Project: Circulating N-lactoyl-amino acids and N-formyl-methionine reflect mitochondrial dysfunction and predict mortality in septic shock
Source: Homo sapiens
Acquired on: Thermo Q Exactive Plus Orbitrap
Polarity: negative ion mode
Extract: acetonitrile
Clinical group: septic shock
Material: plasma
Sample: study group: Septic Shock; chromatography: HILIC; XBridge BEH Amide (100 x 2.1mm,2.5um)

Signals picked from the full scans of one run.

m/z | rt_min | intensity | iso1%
311.116 | 4.53 | 8.7e5 | -
82.954 | 4.53 | 8.4e5 | -
283.079 | 4.53 | 5.8e5 | -
116.929 | 4.53 | 5.7e5 | -
137.036 | 4.53 | 3.3e5 | -
84.951 | 4.53 | 3.0e5 | -
260.023 | 4.53 | 2.6e5 | -
172.958 | 4.53 | 1.3e5 | -
220.083 | 4.53 | 1.3e5 | -
282.006 | 4.53 | 1.1e5 | -
138.017 | 4.53 | 1.1e5 | -
304.044 | 4.53 | 1.0e5 | -
93.046 | 4.53 | 9.8e4 | -
255.035 | 4.53 | 9.1e4 | -
336.011 | 4.53 | 6.6e4 | -
119.947 | 4.53 | 5.9e4 | -
117.929 | 4.53 | 5.7e4 | -
257.140 | 4.53 | 5.1e4 | -
280.104 | 4.53 | 5.0e4 | -
135.971 | 4.53 | 3.9e4 | -
126.056 | 4.53 | 3.4e4 | -
142.051 | 4.55 | 9.4e5 | 6
230.047 | 4.55 | 8.2e5 | 9
159.011 | 4.55 | 7.9e5 | -
74.025 | 4.55 | 7.4e5 | -
206.002 | 4.55 | 7.1e5 | -
188.036 | 4.55 | 6.8e5 | -
235.063 | 4.55 | 5.2e5 | -
100.041 | 4.55 | 5.0e5 | -
222.135 | 4.55 | 3.4e5 | 10
279.089 | 4.55 | 3.2e5 | -
339.110 | 4.55 | 2.8e5 | -
322.009 | 4.55 | 2.6e5 | -
207.999 | 4.55 | 2.5e5 | -
233.021 | 4.55 | 2.4e5 | -
270.040 | 4.55 | 2.3e5 | -
194.906 | 4.55 | 2.1e5 | -
158.014 | 4.55 | 2.0e5 | -
199.059 | 4.55 | 1.7e5 | -
924.898 | 4.55 | 1.5e5 | -
312.050 | 4.55 | 1.5e5 | -
232.026 | 4.55 | 1.3e5 | -
187.109 | 4.55 | 1.3e5 | -
149.041 | 4.55 | 1.2e5 | -
215.104 | 4.55 | 8.2e4 | -
297.095 | 4.55 | 7.9e4 | -
246.021 | 4.55 | 7.8e4 | -
467.156 | 4.55 | 7.7e4 | -
324.006 | 4.55 | 7.5e4 | -
211.052 | 4.55 | 7.5e4 | -
246.042 | 4.55 | 7.3e4 | -
233.057 | 4.55 | 7.2e4 | -
146.966 | 4.55 | 7.1e4 | -
278.093 | 4.55 | 7.0e4 | -
352.043 | 4.55 | 6.9e4 | -
157.037 | 4.55 | 6.8e4 | -
215.129 | 4.55 | 6.2e4 | -
171.041 | 4.55 | 5.9e4 | -
176.036 | 4.55 | 5.7e4 | -
200.043 | 4.55 | 5.7e4 | -
201.027 | 4.55 | 5.6e4 | -
394.053 | 4.55 | 5.3e4 | -
371.105 | 4.55 | 5.2e4 | -
218.067 | 4.55 | 5.1e4 | -
334.045 | 4.55 | 4.7e4 | -
100.934 | 4.55 | 4.1e4 | -
158.021 | 4.55 | 4.0e4 | -
187.073 | 4.55 | 4.0e4 | -
227.005 | 4.55 | 3.8e4 | -
138.056 | 4.55 | 3.1e4 | -
258.075 | 4.57 | 7.0e5 | -
222.098 | 4.57 | 3.0e5 | -
365.120 | 4.57 | 3.0e5 | -
145.014 | 4.57 | 2.6e5 | -
203.037 | 4.57 | 2.1e5 | -
146.046 | 4.57 | 2.0e5 | -
271.155 | 4.57 | 1.7e5 | -
263.058 | 4.57 | 1.6e5 | -
315.063 | 4.57 | 1.5e5 | -
173.026 | 4.57 | 1.5e5 | -
173.057 | 4.57 | 1.5e5 | -
260.072 | 4.57 | 1.5e5 | -
223.009 | 4.57 | 1.3e5 | -
242.052 | 4.57 | 1.2e5 | -
372.134 | 4.57 | 7.7e4 | -
316.035 | 4.57 | 6.7e4 | -
119.039 | 4.57 | 6.0e4 | -
134.047 | 4.57 | 4.2e4 | -
102.020 | 4.59 | 6.7e5 | -
324.094 | 4.59 | 6.6e5 | 10
82.030 | 4.59 | 6.3e5 | -
371.149 | 4.59 | 2.1e5 | -
191.108 | 4.59 | 1.9e5 | -
307.084 | 4.59 | 1.9e5 | -
172.062 | 4.59 | 1.0e5 | -
340.125 | 4.59 | 1.0e5 | -
148.034 | 4.59 | 6.1e4 | -
306.088 | 4.59 | 5.4e4 | -
262.062 | 4.59 | 4.8e4 | -
933.306 | 4.59 | 4.4e4 | -
625.154 | 4.59 | 4.1e4 | -
322.115 | 4.59 | 3.3e4 | -
161.009 | 4.59 | 3.1e4 | -
151.007 | 4.61 | 5.7e5 | -
434.021 | 4.61 | 2.9e5 | -
303.669 | 4.61 | 2.6e5 | -
302.661 | 4.61 | 2.3e5 | 31
113.036 | 4.61 | 2.1e5 | -
299.098 | 4.61 | 1.4e5 | -
147.066 | 4.61 | 1.3e5 | -
430.005 | 4.61 | 1.3e5 | -
211.001 | 4.61 | 1.2e5 | -
498.014 | 4.61 | 7.3e4 | -
466.149 | 4.61 | 6.8e4 | 77
454.050 | 4.63 | 9.4e5 | 17
103.004 | 4.63 | 8.0e5 | -
239.025 | 4.63 | 7.7e5 | 6
416.011 | 4.63 | 5.8e5 | 17
157.025 | 4.63 | 4.1e5 | -
412.039 | 4.63 | 3.1e5 | -
244.032 | 4.63 | 2.7e5 | -
539.139 | 4.63 | 2.6e5 | 23
265.123 | 4.63 | 1.6e5 | -
334.127 | 4.63 | 1.5e5 | -
298.097 | 4.63 | 1.4e5 | -
163.061 | 4.63 | 1.3e5 | -
255.072 | 4.63 | 1.3e5 | -
77.016 | 4.63 | 1.1e5 | -
437.035 | 4.63 | 1.0e5 | -
368.049 | 4.63 | 9.3e4 | -
410.060 | 4.63 | 8.9e4 | -
338.114 | 4.63 | 7.9e4 | -
282.083 | 4.63 | 7.3e4 | -
319.021 | 4.63 | 6.7e4 | -
113.061 | 4.63 | 6.7e4 | -
212.002 | 4.63 | 6.6e4 | -
431.985 | 4.63 | 5.5e4 | -
432.002 | 4.63 | 5.0e4 | -
337.096 | 4.63 | 4.4e4 | -
124.023 | 4.63 | 4.3e4 | -
162.049 | 4.63 | 4.3e4 | -
187.042 | 4.63 | 4.3e4 | -
164.039 | 4.63 | 3.7e4 | -
372.021 | 4.63 | 3.5e4 | -
110.007 | 4.63 | 3.3e4 | -
173.082 | 4.63 | 3.3e4 | -
87.009 | 4.65 | 4.9e5 | -
326.125 | 4.65 | 3.5e5 | 14
94.981 | 4.65 | 3.1e5 | -
102.056 | 4.65 | 2.9e5 | -
180.059 | 4.65 | 2.8e5 | 13
116.072 | 4.65 | 2.5e5 | -
283.109 | 4.65 | 2.2e5 | 20
286.079 | 4.65 | 2.0e5 | -
296.099 | 4.65 | 2.0e5 | -
178.072 | 4.65 | 1.9e5 | -
332.145 | 4.65 | 1.6e5 | -
511.108 | 4.65 | 1.4e5 | -
291.139 | 4.65 | 1.0e5 | -
185.093 | 4.65 | 8.5e4 | -
114.936 | 4.65 | 8.2e4 | -
159.078 | 4.65 | 7.0e4 | -
125.024 | 4.65 | 5.9e4 | -
76.970 | 4.65 | 4.4e4 | -
206.082 | 4.65 | 3.4e4 | -
283.030 | 4.67 | 8.6e5 | 4
139.026 | 4.67 | 4.8e5 | -
99.007 | 4.67 | 4.8e5 | -
143.035 | 4.67 | 3.7e5 | -
198.114 | 4.67 | 3.2e5 | 9
282.034 | 4.67 | 2.1e5 | -
213.113 | 4.67 | 1.6e5 | -
325.077 | 4.67 | 1.4e5 | -
344.135 | 4.67 | 1.4e5 | -
100.986 | 4.67 | 1.3e5 | -
130.974 | 4.67 | 1.1e5 | -
378.177 | 4.67 | 9.7e4 | -
205.053 | 4.67 | 9.1e4 | -
204.088 | 4.67 | 8.9e4 | -
152.049 | 4.67 | 8.8e4 | -
210.077 | 4.67 | 8.4e4 | -
141.067 | 4.67 | 8.0e4 | -
142.996 | 4.67 | 6.9e4 | -
269.088 | 4.67 | 6.1e4 | -
132.030 | 4.67 | 5.4e4 | -
217.120 | 4.67 | 5.2e4 | -
178.063 | 4.67 | 4.6e4 | -
243.135 | 4.67 | 4.5e4 | -
160.007 | 4.67 | 4.2e4 | -
154.062 | 4.67 | 4.0e4 | -
145.062 | 4.69 | 1.1e5 | -
153.017 | 4.69 | 1.1e5 | -
340.071 | 4.69 | 7.5e4 | -
164.978 | 4.69 | 6.1e4 | -
122.025 | 4.69 | 5.6e4 | -
182.989 | 4.69 | 5.6e4 | -
355.089 | 4.69 | 4.1e4 | -
192.088 | 4.69 | 4.0e4 | -
127.051 | 4.69 | 3.9e4 | -
261.059 | 4.69 | 3.6e4 | -
225.088 | 4.69 | 3.3e4 | -
204.014 | 4.71 | 4.3e5 | -
266.014 | 4.71 | 9.0e4 | -
173.093 | 4.71 | 7.0e4 | -
140.047 | 4.71 | 3.0e4 | -
256.060 | 4.73 | 7.2e5 | 8
344.073 | 4.73 | 1.5e5 | -
283.078 | 4.73 | 1.3e5 | -
199.098 | 4.73 | 1.1e5 | -
397.116 | 4.73 | 1.1e5 | -
142.087 | 4.73 | 1.0e5 | -
284.052 | 4.73 | 9.0e4 | -
277.074 | 4.73 | 8.9e4 | -
183.052 | 4.73 | 5.4e4 | -
362.096 | 4.73 | 5.1e4 | -
408.131 | 4.73 | 3.9e4 | -
156.041 | 4.73 | 3.6e4 | -
130.041 | 4.73 | 2.8e4 | -
214.102 | 4.75 | 3.8e5 | -
297.146 | 4.75 | 3.7e5 | 15
202.049 | 4.75 | 2.5e5 | -
403.122 | 4.75 | 1.3e5 | -
332.080 | 4.75 | 1.0e5 | -
504.133 | 4.75 | 9.8e4 | -
401.157 | 4.75 | 9.2e4 | -
373.044 | 4.75 | 6.8e4 | -
577.067 | 4.75 | 6.3e4 | -
125.036 | 4.75 | 4.9e4 | -
294.993 | 4.75 | 3.9e4 | -
130.931 | 4.75 | 3.4e4 | -
134.036 | 4.75 | 3.4e4 | -
221.082 | 4.75 | 3.0e4 | -
143.916 | 4.75 | 2.9e4 | -
163.040 | 4.77 | 4.0e5 | -
238.025 | 4.77 | 2.5e5 | -
74.025 | 4.77 | 2.1e5 | -
323.162 | 4.77 | 1.9e5 | -
122.000 | 4.77 | 1.6e5 | -
405.105 | 4.77 | 1.6e5 | -
93.035 | 4.77 | 1.6e5 | -
399.096 | 4.77 | 1.5e5 | -
119.050 | 4.77 | 1.5e5 | -
236.002 | 4.77 | 1.4e5 | -
466.206 | 4.77 | 1.4e5 | -
208.062 | 4.77 | 1.2e5 | -
464.240 | 4.77 | 1.1e5 | -
211.002 | 4.77 | 1.1e5 | -
241.988 | 4.77 | 9.5e4 | -
356.099 | 4.77 | 7.8e4 | -
183.379 | 4.77 | 6.4e4 | -
343.188 | 4.77 | 6.3e4 | -
213.096 | 4.77 | 5.8e4 | -
441.081 | 4.77 | 5.7e4 | -
107.050 | 4.77 | 5.7e4 | -
793.166 | 4.77 | 5.4e4 | -
181.000 | 4.77 | 5.0e4 | -
604.118 | 4.77 | 4.9e4 | -
471.079 | 4.77 | 4.4e4 | -
390.141 | 4.77 | 4.2e4 | -
356.029 | 4.77 | 4.1e4 | -
262.070 | 4.79 | 9.0e5 | 13
101.025 | 4.79 | 5.6e5 | -
365.071 | 4.79 | 4.5e5 | -
111.031 | 4.79 | 4.2e5 | -
112.015 | 4.79 | 3.9e5 | -
588.144 | 4.79 | 2.9e5 | 30
468.171 | 4.79 | 2.6e5 | -
140.023 | 4.79 | 2.5e5 | -
181.064 | 4.79 | 2.2e5 | -
401.062 | 4.79 | 1.5e5 | -
586.178 | 4.79 | 1.4e5 | -
369.110 | 4.79 | 1.3e5 | -
240.023 | 4.79 | 1.2e5 | -
361.007 | 4.79 | 1.1e5 | -
279.992 | 4.79 | 1.1e5 | -
278.044 | 4.79 | 1.0e5 | -
267.010 | 4.79 | 9.7e4 | -
166.003 | 4.79 | 7.9e4 | -
608.049 | 4.79 | 7.3e4 | -
258.075 | 4.79 | 7.3e4 | -
322.066 | 4.79 | 7.1e4 | -
379.069 | 4.79 | 6.4e4 | -
249.981 | 4.79 | 5.0e4 | -
166.013 | 4.79 | 4.2e4 | -
140.035 | 4.79 | 3.7e4 | -
104.007 | 4.79 | 3.5e4 | -
138.020 | 4.79 | 3.4e4 | -
223.050 | 4.79 | 3.2e4 | -
592.075 | 4.81 | 5.0e5 | -
239.991 | 4.81 | 3.0e5 | -
590.109 | 4.81 | 2.9e5 | 25
217.083 | 4.81 | 2.2e5 | -
403.027 | 4.81 | 1.4e5 | -
445.012 | 4.81 | 9.9e4 | -
443.046 | 4.81 | 7.6e4 | -
541.265 | 4.81 | 6.8e4 | -
337.127 | 4.81 | 6.1e4 | -
606.083 | 4.81 | 5.6e4 | -
280.084 | 4.81 | 4.9e4 | -
134.061 | 4.81 | 4.3e4 | -
162.056 | 4.81 | 3.5e4 | -
531.109 | 4.83 | 3.6e5 | -
264.035 | 4.83 | 3.1e5 | -
339.092 | 4.83 | 2.4e5 | -
181.950 | 4.83 | 2.0e5 | -
467.091 | 4.83 | 1.2e5 | -
171.066 | 4.83 | 8.9e4 | -
529.144 | 4.83 | 8.2e4 | 56
199.170 | 4.83 | 7.3e4 | -
469.057 | 4.83 | 5.2e4 | -
407.070 | 4.83 | 4.6e4 | -
250.057 | 4.83 | 4.5e4 | -
135.971 | 4.83 | 4.0e4 | -
158.989 | 4.83 | 4.0e4 | -
158.939 | 4.83 | 3.7e4 | -
396.119 | 4.83 | 3.5e4 | -
88.988 | 4.83 | 3.3e4 | -
134.028 | 4.85 | 5.4e5 | -
404.213 | 4.85 | 3.2e5 | 48
97.041 | 4.85 | 2.4e5 | -
197.082 | 4.85 | 2.3e5 | -
534.050 | 4.85 | 1.9e5 | -
509.127 | 4.85 | 1.9e5 | -
348.070 | 4.85 | 1.7e5 | -
150.056 | 4.85 | 1.5e5 | -
182.113 | 4.85 | 1.4e5 | -
194.906 | 4.85 | 1.3e5 | -
333.057 | 4.85 | 1.2e5 | -
200.969 | 4.85 | 1.2e5 | -
506.151 | 4.85 | 1.1e5 | -
145.062 | 4.85 | 1.1e5 | -
343.995 | 4.85 | 6.2e4 | -
331.091 | 4.85 | 5.8e4 | -
200.986 | 4.85 | 5.5e4 | -
239.093 | 4.85 | 5.1e4 | -
112.937 | 4.85 | 5.1e4 | -
409.067 | 4.85 | 5.0e4 | -
299.968 | 4.85 | 4.6e4 | -
208.935 | 4.85 | 4.1e4 | -
152.035 | 4.85 | 3.6e4 | -
272.063 | 4.85 | 3.5e4 | -
118.005 | 4.85 | 3.1e4 | -
329.029 | 4.87 | 9.2e5 | 7
451.103 | 4.87 | 7.6e5 | 19
198.075 | 4.87 | 4.2e5 | -
218.103 | 4.87 | 4.0e5 | -
473.085 | 4.87 | 3.8e5 | -
476.025 | 4.87 | 2.8e5 | -
144.067 | 4.87 | 2.6e5 | -
327.063 | 4.87 | 2.5e5 | -
514.137 | 4.87 | 1.9e5 | -
181.966 | 4.87 | 1.6e5 | -
296.135 | 4.87 | 1.6e5 | -
192.030 | 4.87 | 9.6e4 | -
114.936 | 4.87 | 9.1e4 | -
346.966 | 4.87 | 8.2e4 | -
365.089 | 4.87 | 6.7e4 | -
136.007 | 4.87 | 6.3e4 | -
137.024 | 4.87 | 5.2e4 | -
201.026 | 4.87 | 4.4e4 | -
80.965 | 4.87 | 4.4e4 | -
351.011 | 4.87 | 4.3e4 | -
411.032 | 4.87 | 3.7e4 | -
199.007 | 4.87 | 3.6e4 | -
123.020 | 4.87 | 3.4e4 | -
98.025 | 4.89 | 4.6e5 | -
124.002 | 4.89 | 4.2e5 | -
326.109 | 4.89 | 4.1e5 | 14
134.895 | 4.89 | 4.1e5 | -
74.025 | 4.89 | 4.0e5 | -
307.047 | 4.89 | 3.1e5 | -
345.097 | 4.89 | 1.3e5 | -
136.892 | 4.89 | 1.2e5 | -
84.046 | 4.89 | 1.2e5 | -
363.074 | 4.89 | 8.9e4 | -
245.971 | 4.89 | 7.2e4 | -
466.149 | 4.89 | 6.7e4 | -
122.024 | 4.89 | 5.2e4 | -
333.099 | 4.89 | 5.1e4 | -
147.043 | 4.89 | 4.7e4 | -
233.155 | 4.89 | 3.0e4 | -
281.067 | 4.91 | 7.9e5 | 7
227.961 | 4.91 | 6.0e5 | -
275.032 | 4.91 | 5.7e5 | 6
257.078 | 4.91 | 5.1e5 | -
418.001 | 4.91 | 4.3e5 | -
521.034 | 4.91 | 3.9e5 | -
251.018 | 4.91 | 2.8e5 | -
499.052 | 4.91 | 2.8e5 | -
91.030 | 4.91 | 2.7e5 | -
543.016 | 4.91 | 2.7e5 | -
564.997 | 4.91 | 2.2e5 | -
191.108 | 4.91 | 1.9e5 | -
210.038 | 4.91 | 1.7e5 | -
422.029 | 4.91 | 1.4e5 | -
349.125 | 4.91 | 1.3e5 | -
189.040 | 4.91 | 1.3e5 | -
334.095 | 4.91 | 1.3e5 | -
310.115 | 4.91 | 1.2e5 | -
302.001 | 4.91 | 8.9e4 | -
